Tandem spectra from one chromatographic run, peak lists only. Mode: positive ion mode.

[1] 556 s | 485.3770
123.1225 8
164.9203 5
179.1000 4
199.1344 5
243.1341 5
251.1430 4
379.2366 5
462.4072 4
483.3653 8
485.3773 100

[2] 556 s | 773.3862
107.0858 18
184.0732 98
315.0941 13
337.0993 20
365.1346 15
499.2518 14
770.4888 14
770.6185 12
771.4827 13
773.3812 100

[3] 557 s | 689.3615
197.0112 29
423.1978 19
479.2596 46
480.2638 23
497.2697 33
547.4714 15
550.5147 13
687.4097 31
687.4780 27
689.3652 100

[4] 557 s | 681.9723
203.1286 11
215.0165 9
289.0912 11
337.1033 28
338.1080 15
365.1346 53
401.2150 17
679.4034 100
679.4785 10
680.4091 51

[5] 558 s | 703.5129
184.0714 35
339.2917 22
365.1332 30
522.4477 18
540.4615 100
541.4713 22
542.4454 33
687.4824 24
701.4213 22
701.5032 32

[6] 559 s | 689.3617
423.1992 16
479.2622 37
480.2540 15
497.2673 23
498.2830 13
550.5156 22
687.4095 13
687.4321 14
687.4959 38
689.3621 100

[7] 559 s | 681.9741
215.0190 30
271.0818 44
327.1465 34
337.1015 48
365.1348 100
366.1418 38
401.2086 27
679.3992 91
679.4587 41
680.4006 64

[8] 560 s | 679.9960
229.1399 11
243.0874 11
261.1639 11
337.1048 57
365.1332 100
366.1403 19
537.4836 11
677.3797 29
677.4490 13
678.3898 12

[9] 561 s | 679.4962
117.0896 8
203.1266 13
337.1010 36
365.1374 100
366.1366 12
535.4756 12
536.4969 9
662.6013 10
677.3857 32
677.4907 8

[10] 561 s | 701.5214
117.0925 30
175.1354 29
339.2853 18
369.0814 16
540.4600 100
541.4619 40
564.5234 19
621.4064 16
699.4618 31
701.5244 29

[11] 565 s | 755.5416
117.0963 53
175.1307 100
184.0768 63
186.1252 60
215.1411 32
233.1741 65
447.2875 40
560.5006 48
561.5072 36
753.5578 38

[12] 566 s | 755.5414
117.0919 73
175.1338 58
184.0721 32
186.1207 31
233.1736 100
291.2136 33
447.2903 52
621.4161 32
753.5075 27
755.5452 43

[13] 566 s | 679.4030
337.1039 50
338.1049 29
365.1323 89
366.1473 14
506.3565 13
535.4648 13
623.3477 14
677.3824 31
677.4723 15
679.4004 100

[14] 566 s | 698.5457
226.9496 13
277.0713 15
303.0519 17
311.2949 100
312.3005 26
321.0612 63
339.0675 13
349.0587 19
367.0656 41
423.1210 19

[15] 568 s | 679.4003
303.0482 11
337.1060 13
365.1358 69
366.1409 16
535.4702 10
537.4872 14
676.3783 10
677.3912 25
677.4727 14
679.4009 100

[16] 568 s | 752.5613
117.0915 69
157.1201 29
175.1326 100
186.1243 35
215.1445 25
233.1742 71
244.1609 34
291.2149 43
447.2903 29
621.4187 24

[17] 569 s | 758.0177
117.0923 18
184.0730 40
186.1241 16
233.1722 18
389.2474 16
447.2918 23
505.3329 16
679.4681 17
755.5421 31
758.0178 100

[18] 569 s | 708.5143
203.1296 11
233.1752 11
365.1359 11
564.5339 40
565.5408 16
566.5508 14
705.3834 100
706.3782 58
706.4399 14
706.4675 15

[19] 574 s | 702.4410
223.0229 19
249.0030 11
267.0112 10
295.0075 100
296.0081 15
313.0181 71
314.0261 9
369.0818 22
425.1407 12
564.5283 7

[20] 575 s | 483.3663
77.0424 7
105.0726 7
133.0871 7
183.2110 6
207.1542 9
309.1790 8
410.2448 8
427.2956 6
481.3652 24
483.3659 100

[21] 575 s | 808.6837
139.1141 10
146.9836 13
155.1041 9
283.2606 100
284.2648 21
625.5103 10
749.5172 9
805.5718 10
806.5593 11
808.6876 17

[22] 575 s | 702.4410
249.0035 18
267.0121 17
295.0061 100
313.0182 77
314.0230 15
351.0691 11
369.0774 25
447.2864 12
564.5320 18
702.4455 22

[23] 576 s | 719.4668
264.9918 14
311.0698 20
339.0698 14
367.1395 20
423.1974 37
497.2860 15
531.3629 18
667.3348 17
717.4476 13
719.4708 100

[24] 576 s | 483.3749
140.1381 5
155.1379 6
197.1149 6
231.0632 6
252.1994 5
333.3137 8
381.2823 5
481.2511 9
481.3596 12
483.3791 100

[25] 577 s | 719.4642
184.0726 40
283.0081 25
283.2610 42
287.0330 25
311.0754 21
333.0384 42
667.3323 28
717.4243 22
717.5011 25
719.4711 100

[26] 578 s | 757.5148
184.0721 100
186.1247 44
443.2781 43
560.4963 58
576.5035 35
697.4715 28
754.5255 42
755.3844 28
755.5580 86
757.5247 83

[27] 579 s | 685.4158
223.0251 17
249.0042 16
251.0223 14
267.0112 37
276.9983 15
295.0079 76
297.0229 100
313.0181 57
315.0305 59
683.5172 15

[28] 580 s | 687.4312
225.0369 18
229.0340 12
249.0036 15
251.0215 16
295.0089 23
297.0229 100
301.0192 17
313.0147 15
315.0331 43
371.0901 15

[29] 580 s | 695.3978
125.0953 5
177.1186 6
227.1275 12
399.2394 8
521.2673 5
593.3265 12
693.3875 7
693.4584 12
693.5125 5
695.3979 100

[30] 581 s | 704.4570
225.0382 16
267.0110 11
295.0072 20
297.0228 87
298.0266 13
313.0186 17
315.0346 100
371.0963 22
427.1574 15
651.3337 13

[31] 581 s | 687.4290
207.0274 10
225.0389 20
251.0190 8
295.0082 12
297.0229 100
298.0259 30
301.0170 9
315.0344 90
333.0488 9
371.0960 17

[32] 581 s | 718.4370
264.9979 14
283.2659 15
311.0024 14
311.0709 16
323.1464 48
367.1371 19
397.2155 15
423.2003 100
424.2017 15
497.2691 20

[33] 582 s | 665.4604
267.1172 28
325.2180 20
365.1386 22
523.4700 28
599.4285 100
600.4244 35
621.4100 24
663.4139 56
663.4693 55
665.4589 64

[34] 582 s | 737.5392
184.0724 100
203.1257 41
233.1747 28
365.1346 86
366.1393 28
599.4279 30
734.5646 37
735.4729 24
735.5731 26
737.5497 27

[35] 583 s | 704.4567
225.0392 11
295.0079 32
297.0236 96
298.0254 23
313.0206 23
315.0323 100
316.0403 13
337.1015 18
371.0959 25
427.1625 19

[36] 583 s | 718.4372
239.0886 25
267.0848 19
293.0659 19
323.1467 21
367.1355 23
397.2203 20
423.1991 100
424.2022 23
497.2718 30
525.2673 26

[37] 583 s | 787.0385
175.1319 31
184.0745 23
215.1425 25
233.1721 23
393.2972 67
413.2647 34
505.3300 24
621.4182 22
784.5661 33
787.0372 100

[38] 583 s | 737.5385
184.0743 30
203.1255 15
365.1373 100
413.2662 24
599.4276 13
600.4323 21
734.4807 15
734.5764 13
735.4237 15
735.4957 13

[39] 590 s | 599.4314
95.0877 15
137.1314 9
141.1312 9
163.0749 8
197.1513 11
261.1069 12
291.1939 11
307.1110 11
597.4788 13
599.4339 100

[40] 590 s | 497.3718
95.0896 77
111.1180 90
195.0971 91
209.0564 100
249.1390 70
395.3061 66
406.4464 86
429.3253 78
478.3597 71
495.3900 76

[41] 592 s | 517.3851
163.1106 5
229.1284 5
234.1201 6
235.1297 14
255.2269 10
261.1462 100
262.1484 11
263.1496 5
515.3627 15
517.3882 22

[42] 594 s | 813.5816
117.0918 54
157.1221 47
175.1319 87
184.0743 48
233.1741 72
291.2159 54
367.2678 47
811.5702 45
811.6091 45
813.5745 100

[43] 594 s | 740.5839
149.1341 14
161.1297 10
171.1374 100
184.0729 17
337.1030 24
599.4210 12
737.4310 11
737.4743 19
738.5730 13
740.5849 17

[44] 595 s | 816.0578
215.1435 33
233.1746 37
244.1626 37
389.2498 29
447.2898 49
539.2152 36
595.2655 47
813.0752 31
813.6412 91
816.0628 100

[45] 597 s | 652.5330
151.0030 4
171.1363 44
172.1389 5
187.1567 4
337.1021 100
338.1047 16
509.4497 5
649.3992 4
650.3839 4
650.4984 6

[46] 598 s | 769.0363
117.0904 53
175.1325 38
233.1754 55
283.2621 72
284.2668 43
337.1039 100
338.1087 38
765.6587 60
766.6584 39
769.0377 39

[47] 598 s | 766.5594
229.1385 8
283.2602 100
284.2617 23
337.1060 53
338.1075 10
366.1371 8
599.4334 8
763.4517 23
764.4604 14
764.6590 78

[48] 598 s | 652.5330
171.1371 35
172.1451 4
199.1677 5
337.1028 100
338.1068 22
339.1112 6
509.4667 4
649.4620 3
649.5089 4
649.5529 3

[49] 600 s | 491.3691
135.1266 12
145.1063 9
203.1039 12
207.0585 10
235.0961 9
235.1259 20
237.1358 8
489.2982 13
489.3596 13
491.3698 100

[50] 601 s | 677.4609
189.1139 5
195.1018 5
283.2642 15
337.1036 37
338.1023 8
365.1346 100
366.1348 10
505.3592 6
675.4568 7
677.4579 54

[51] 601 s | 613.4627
97.1050 8
131.0836 7
151.1095 9
153.1279 8
206.1998 7
210.1096 7
333.1983 8
611.4668 7
611.4905 8
613.4627 100

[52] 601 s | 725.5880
255.1605 11
283.2722 17
411.3518 12
467.3066 12
722.4895 18
722.5241 17
723.5447 12
723.5842 11
723.6274 15
725.5871 100

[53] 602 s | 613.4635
113.0976 5
134.1002 6
151.1068 6
215.1465 6
257.1148 5
311.2903 9
361.1963 5
611.4466 8
611.4801 6
613.4618 100

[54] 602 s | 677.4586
175.0984 7
283.2639 12
284.2626 8
337.1042 45
365.1345 100
366.1385 27
489.3509 7
675.4681 10
675.5326 8
677.4573 39

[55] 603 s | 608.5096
125.0615 8
133.0900 13
151.1150 7
171.1390 100
172.1448 21
199.1656 9
283.1742 17
519.3333 8
605.4497 13
608.5110 12

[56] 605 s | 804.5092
117.0906 22
175.1313 18
233.1750 18
283.2643 58
341.0161 100
342.0195 18
359.0242 64
397.0770 20
415.0853 44
471.1485 27

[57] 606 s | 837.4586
175.1305 3
233.1777 3
309.2779 11
537.2615 3
781.3917 4
834.5812 2
834.6930 4
835.4802 16
835.7089 3
837.4590 100

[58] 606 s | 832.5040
279.0834 25
309.2778 100
351.0705 23
435.1997 18
482.2079 19
537.2636 100
538.2706 31
639.3365 77
640.3341 29
829.6047 19

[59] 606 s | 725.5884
239.1534 6
283.2632 10
284.2668 11
337.1066 9
673.4894 5
722.4937 10
723.4974 12
723.5498 11
723.6320 5
725.5806 100

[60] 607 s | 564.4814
165.1617 4
171.1367 100
181.0828 4
188.0068 5
193.1224 7
207.1732 4
293.1660 7
369.2683 5
416.3277 5
543.4669 5

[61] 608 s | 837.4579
175.1377 3
309.2797 14
310.2785 3
429.3727 3
781.3851 3
834.4683 3
834.7049 4
835.4768 16
835.5723 2
837.4565 100

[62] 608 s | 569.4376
116.9920 6
167.1110 11
183.1027 15
195.0992 7
257.2112 6
317.1752 16
378.3072 5
566.4249 5
567.4555 6
569.4363 100

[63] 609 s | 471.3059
116.0630 7
153.0862 8
164.0748 7
227.2037 7
272.2456 8
284.2734 8
457.3092 7
468.3728 9
469.3679 8
471.3042 100

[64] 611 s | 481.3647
107.0845 94
123.0445 71
149.0979 95
167.0442 79
170.1140 100
188.1493 80
217.1990 80
231.1343 69
341.2066 78
479.3669 90

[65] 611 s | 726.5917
233.1810 6
249.1076 7
285.2682 8
303.1288 6
337.1025 12
400.2527 9
438.2834 6
621.4144 11
723.6125 7
726.5908 100

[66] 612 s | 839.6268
117.0917 57
157.1209 39
175.1315 86
233.1725 66
291.2171 48
407.2994 27
447.2924 26
505.3333 31
737.4965 28
837.4593 100

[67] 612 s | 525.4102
108.0534 3
133.1051 3
135.1165 3
137.1400 3
175.1536 4
184.8864 3
185.8932 3
331.2422 4
349.2474 3
525.4109 100

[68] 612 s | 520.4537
107.0864 5
149.1217 5
171.1369 100
172.1413 13
233.1160 5
255.2258 5
261.1461 19
263.1589 20
264.1605 6
481.3692 8

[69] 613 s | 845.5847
186.1230 36
244.1639 33
273.1834 38
447.2921 30
505.3338 33
563.3762 31
842.1014 49
842.6046 37
843.1095 53
845.5859 100

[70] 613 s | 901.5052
199.1671 17
283.2655 16
284.2648 10
471.3065 8
472.3517 5
897.6334 10
897.7429 7
899.5850 6
899.7236 7
901.5085 100

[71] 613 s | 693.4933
121.0970 16
171.1366 13
297.2790 12
319.1870 13
409.2239 13
423.2281 11
689.5090 12
690.5023 14
691.4802 33
693.4964 100

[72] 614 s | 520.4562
111.0415 5
121.1108 6
171.1396 100
235.1248 8
261.1422 11
321.2804 7
379.3162 6
517.3817 14
518.3802 13
518.4300 5

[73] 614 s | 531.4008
109.0966 5
139.1137 6
173.1179 5
193.1173 4
261.1424 11
275.1615 100
276.1644 25
277.1490 8
406.1382 5
529.3921 5

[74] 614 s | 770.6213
184.0773 12
195.0026 11
284.2766 12
285.2684 10
319.1849 11
337.1054 19
365.1364 10
767.5270 13
768.5488 10
770.6183 100

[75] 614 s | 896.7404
199.1633 7
221.1362 7
283.2607 100
284.2665 15
394.9983 6
507.1190 19
619.2387 8
893.5183 14
894.6312 7
896.7371 30

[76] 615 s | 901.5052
283.2617 22
284.2657 13
564.1799 5
827.4404 6
897.7408 14
898.6459 6
898.7358 7
899.6138 10
899.7511 6
901.5089 100

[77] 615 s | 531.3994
111.0816 8
165.0926 7
171.1349 7
175.1481 8
249.1398 9
261.1442 12
275.1602 100
276.1665 24
511.4139 8
531.3942 36

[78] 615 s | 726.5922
233.1746 7
337.0987 13
409.2655 14
447.2991 8
467.3028 8
680.4645 8
723.4839 10
723.5425 10
724.5899 9
726.5917 100

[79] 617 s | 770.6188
184.0723 16
199.1714 23
227.1252 7
227.1633 7
283.2608 10
337.1023 14
338.1109 10
765.5086 8
767.5826 8
770.6201 100

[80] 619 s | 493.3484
109.0988 14
117.0724 8
127.1108 31
133.0974 7
327.2511 100
328.2553 24
349.2312 25
350.2405 12
491.3734 10
493.3432 55

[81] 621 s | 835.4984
99.0819 11
115.0743 19
117.0904 26
175.1333 24
233.1747 21
291.2146 12
309.2773 35
365.1351 100
366.1404 31
519.4023 8

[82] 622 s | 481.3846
131.0856 2
139.0783 3
146.0761 2
147.1159 2
264.2693 3
301.1971 2
306.2771 2
310.3071 3
479.3599 5
481.3850 100

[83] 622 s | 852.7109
99.0800 12
115.0756 10
133.0849 10
175.1315 15
183.2065 14
199.1687 20
277.2173 17
283.2621 100
284.2653 33
852.7130 38

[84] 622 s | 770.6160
189.1004 7
199.1678 64
200.1749 7
260.2295 10
261.2241 8
271.2477 7
370.3263 7
411.3648 8
768.6005 9
770.6179 100

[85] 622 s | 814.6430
117.0904 22
157.1215 16
175.1322 14
176.1332 11
199.1675 74
284.2652 22
365.1363 12
473.3565 12
812.6271 15
814.6468 100

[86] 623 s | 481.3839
125.0952 3
132.9877 3
159.1181 3
235.1668 4
264.2653 6
337.1079 3
338.1003 3
397.1198 3
479.3658 4
481.3838 100

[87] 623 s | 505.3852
145.0988 3
151.0740 3
185.8880 4
197.1524 6
223.0922 3
245.1383 3
275.2675 4
341.2652 4
503.3703 11
505.3838 100

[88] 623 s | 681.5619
199.1681 21
200.1761 3
283.2597 3
337.1047 41
338.1062 8
365.1350 100
366.1388 22
367.1428 4
679.5474 4
681.5599 56

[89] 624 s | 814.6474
157.1230 13
175.1298 41
184.0719 16
199.1681 100
200.1751 17
475.3703 14
811.6058 19
812.5847 12
812.6425 13
814.6418 78

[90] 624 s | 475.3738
171.1379 100
172.1457 10
176.0724 6
191.1085 37
199.1761 7
207.1341 7
213.1894 7
389.2904 5
409.3253 7
473.3616 12

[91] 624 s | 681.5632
199.1686 21
200.1704 4
337.1027 41
338.1140 6
365.1350 100
366.1362 20
537.5004 4
679.4980 4
679.5616 5
681.5638 71

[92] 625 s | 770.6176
184.0754 12
199.1683 95
200.1743 9
260.2348 11
283.2583 8
284.2702 18
293.2071 8
767.5736 9
768.6155 25
770.6225 100

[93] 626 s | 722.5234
175.1318 15
199.1685 18
233.1745 12
283.2623 100
284.2666 19
291.2133 9
447.2881 8
563.3781 8
679.4600 8
720.6318 39

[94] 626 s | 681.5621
199.1703 45
284.2671 9
285.2694 8
337.1007 33
338.1102 10
365.1332 89
366.1427 17
493.3921 5
678.5085 4
681.5634 100

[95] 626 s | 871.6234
175.1343 81
215.1435 34
215.1657 32
233.1731 38
407.2967 27
868.6509 46
869.1609 36
869.6227 34
869.6793 32
871.6241 100

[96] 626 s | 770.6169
184.0728 13
199.1679 100
200.1719 19
226.9521 7
283.2627 9
284.2670 10
332.2430 7
767.5590 9
768.6202 26
770.6196 60

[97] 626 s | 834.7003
117.0894 9
133.0854 16
157.1443 6
175.1345 7
309.2779 100
310.2777 13
353.3138 8
365.1366 7
831.0694 9
834.6987 17

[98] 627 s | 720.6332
117.0918 5
133.0850 4
175.1310 7
199.1686 13
283.2612 100
284.2661 21
447.2942 4
505.3289 5
563.3779 4
679.4625 4

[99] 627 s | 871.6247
117.0924 54
159.1382 47
175.1312 64
186.1228 62
233.1752 82
244.1664 44
291.2127 65
447.2890 51
621.4070 55
871.6172 100

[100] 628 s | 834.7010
115.0737 8
234.1821 7
309.2763 100
310.2726 7
519.3961 9
634.5726 8
831.5870 7
831.6808 7
832.5555 9
834.7029 26

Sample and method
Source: Homo sapiens
Acquired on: maXis
Study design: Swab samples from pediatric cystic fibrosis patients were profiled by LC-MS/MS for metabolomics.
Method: maXis LC-MS/MS
Clinical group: pediatric cystic fibrosis
Data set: Pediatric CF samples
MassIVE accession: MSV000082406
